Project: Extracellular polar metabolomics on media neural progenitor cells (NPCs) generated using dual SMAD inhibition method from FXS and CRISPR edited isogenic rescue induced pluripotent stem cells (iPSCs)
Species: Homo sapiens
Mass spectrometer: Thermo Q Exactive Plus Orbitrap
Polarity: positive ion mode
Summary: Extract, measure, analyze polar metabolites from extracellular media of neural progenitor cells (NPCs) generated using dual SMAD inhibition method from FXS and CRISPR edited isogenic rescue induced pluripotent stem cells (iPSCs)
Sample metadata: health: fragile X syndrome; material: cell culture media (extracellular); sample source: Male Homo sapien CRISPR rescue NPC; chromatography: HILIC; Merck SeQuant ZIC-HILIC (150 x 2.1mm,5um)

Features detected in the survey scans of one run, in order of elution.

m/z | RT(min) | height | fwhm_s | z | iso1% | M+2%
159.091 | 12.15 | 3.5e4 | 10 | - | - | -
140.959 | 12.17 | 5.0e4 | 55 | - | - | -
213.171 | 12.17 | 4.5e4 | 32 | - | - | -
130.097 | 12.17 | 4.5e4 | 36 | - | - | -
182.092 | 12.17 | 4.3e4 | 26 | - | - | -
365.207 | 12.17 | 4.2e4 | 36 | - | - | -
317.934 | 12.17 | 3.9e4 | 7 | - | - | -
300.977 | 12.17 | 3.5e4 | 13 | - | - | -
136.950 | 12.17 | 3.4e4 | 14 | - | - | -
294.972 | 12.17 | 3.1e4 | 16 | - | - | -
257.967 | 12.20 | 3.9e4 | 14 | - | - | -
171.959 | 12.20 | 3.8e4 | 10 | - | - | -
378.900 | 12.20 | 3.8e4 | 12 | - | - | -
218.984 | 12.20 | 3.4e4 | 12 | - | - | -
84.081 | 12.22 | 4.2e5 | 42 | - | - | -
452.880 | 12.22 | 1.1e5 | 80 | - | - | -
156.138 | 12.22 | 5.2e4 | 95 | - | - | -
101.116 | 12.22 | 4.9e4 | 65 | - | - | -
157.028 | 12.22 | 4.0e4 | 54 | - | - | -
118.082 | 12.24 | 8.7e4 | 36 | - | - | -
97.040 | 12.24 | 4.2e4 | 29 | - | - | -
143.048 | 12.24 | 4.1e4 | 23 | - | - | -
179.139 | 12.24 | 4.0e4 | 6 | - | - | -
257.113 | 12.24 | 3.5e4 | 16 | - | - | -
167.093 | 12.24 | 2.9e4 | 12 | - | - | -
147.055 | 12.27 | 3.0e4 | 10 | - | - | -
105.109 | 12.29 | 7.9e4 | 52 | - | - | -
128.090 | 12.29 | 6.1e4 | 116 | - | - | -
279.101 | 12.32 | 3.9e4 | 12 | - | - | -
88.078 | 12.34 | 1.4e5 | 9 | - | - | -
105.106 | 12.34 | 1.3e5 | 6 | - | - | -
118.091 | 12.34 | 1.3e5 | 90 | - | - | -
365.105 | 12.34 | 1.2e5 | 13 | - | - | -
91.055 | 12.34 | 1.1e5 | 97 | - | - | -
122.086 | 12.34 | 6.5e4 | 56 | - | - | -
502.998 | 12.34 | 4.9e4 | 26 | - | - | -
184.144 | 12.34 | 4.2e4 | 30 | - | - | -
97.029 | 12.34 | 3.6e4 | 12 | - | - | -
231.069 | 12.37 | 6.8e4 | 35 | - | - | -
105.074 | 12.37 | 6.4e4 | 118 | - | - | -
133.101 | 12.37 | 5.9e4 | 56 | - | - | -
105.110 | 12.37 | 5.1e4 | 25 | - | - | -
148.144 | 12.37 | 5.1e4 | 40 | - | - | -
161.071 | 12.37 | 4.3e4 | 16 | - | - | -
198.112 | 12.39 | 1.7e5 | 23 | - | - | -
273.142 | 12.39 | 7.3e4 | 17 | - | - | -
251.173 | 12.39 | 6.8e4 | 6 | - | - | -
225.052 | 12.39 | 5.8e4 | 32 | - | - | -
100.040 | 12.39 | 5.3e4 | 23 | - | - | -
310.114 | 12.39 | 4.4e4 | 12 | - | - | -
215.102 | 12.39 | 4.2e4 | 51 | - | - | -
266.207 | 12.39 | 3.7e4 | 10 | - | - | -
215.139 | 12.41 | 2.4e5 | 20 | - | - | -
209.074 | 12.41 | 9.4e4 | 30 | - | - | -
192.080 | 12.41 | 5.0e4 | 17 | - | - | -
383.217 | 12.41 | 4.6e4 | 23 | - | - | -
234.133 | 12.44 | 3.0e5 | 20 | - | - | -
353.146 | 12.44 | 9.2e4 | 23 | - | - | -
252.157 | 12.44 | 8.2e4 | 14 | - | - | -
195.134 | 12.44 | 5.7e4 | 17 | - | - | -
178.072 | 12.44 | 5.2e4 | 23 | - | - | -
244.097 | 12.44 | 3.8e4 | 10 | - | - | -
298.197 | 12.46 | 2.0e5 | 38 | - | - | -
210.108 | 12.46 | 1.7e5 | 27 | - | - | -
282.202 | 12.46 | 1.7e5 | 140 | - | - | -
359.164 | 12.46 | 1.6e5 | 20 | - | - | -
462.247 | 12.46 | 1.2e5 | 13 | - | - | -
212.105 | 12.46 | 8.4e4 | 16 | - | - | -
231.181 | 12.46 | 8.1e4 | 82 | - | - | -
101.060 | 12.46 | 5.6e4 | 19 | - | - | -
84.083 | 12.46 | 5.4e4 | 12 | - | - | -
237.163 | 12.46 | 5.1e4 | 48 | - | - | -
201.160 | 12.46 | 4.5e4 | 9 | - | - | -
324.216 | 12.46 | 4.3e4 | 16 | - | - | -
200.092 | 12.46 | 4.0e4 | 19 | - | - | -
315.187 | 12.49 | 2.4e5 | 20 | - | - | -
226.086 | 12.49 | 2.2e5 | 26 | - | - | -
413.164 | 12.49 | 1.4e5 | 17 | - | - | -
130.091 | 12.49 | 1.2e5 | 14 | - | - | -
435.146 | 12.49 | 6.3e4 | 17 | - | - | -
216.123 | 12.49 | 5.8e4 | 25 | - | - | -
208.165 | 12.49 | 5.8e4 | 98 | - | - | -
130.093 | 12.49 | 5.1e4 | 10 | - | - | -
116.118 | 12.49 | 5.1e4 | 81 | - | - | -
128.107 | 12.49 | 4.6e4 | 35 | - | - | -
166.134 | 12.49 | 4.6e4 | 23 | - | - | -
133.079 | 12.49 | 4.0e4 | 12 | - | - | -
169.094 | 12.51 | 4.3e5 | 17 | - | - | -
250.051 | 12.51 | 3.6e5 | 27 | - | - | -
156.042 | 12.51 | 2.9e5 | 97 | - | - | -
112.076 | 12.51 | 1.9e5 | 19 | - | - | -
82.066 | 12.51 | 1.2e5 | 27 | - | - | -
316.190 | 12.51 | 1.0e5 | 19 | - | - | -
267.112 | 12.51 | 8.0e4 | 29 | - | - | -
225.123 | 12.51 | 7.6e4 | 29 | - | - | -
306.217 | 12.51 | 7.4e4 | 13 | - | - | -
203.223 | 12.51 | 7.2e4 | 157 | - | - | -
328.207 | 12.51 | 6.4e4 | 22 | - | - | -
293.218 | 12.51 | 6.4e4 | 19 | - | - | -
150.091 | 12.51 | 5.2e4 | 68 | - | - | -
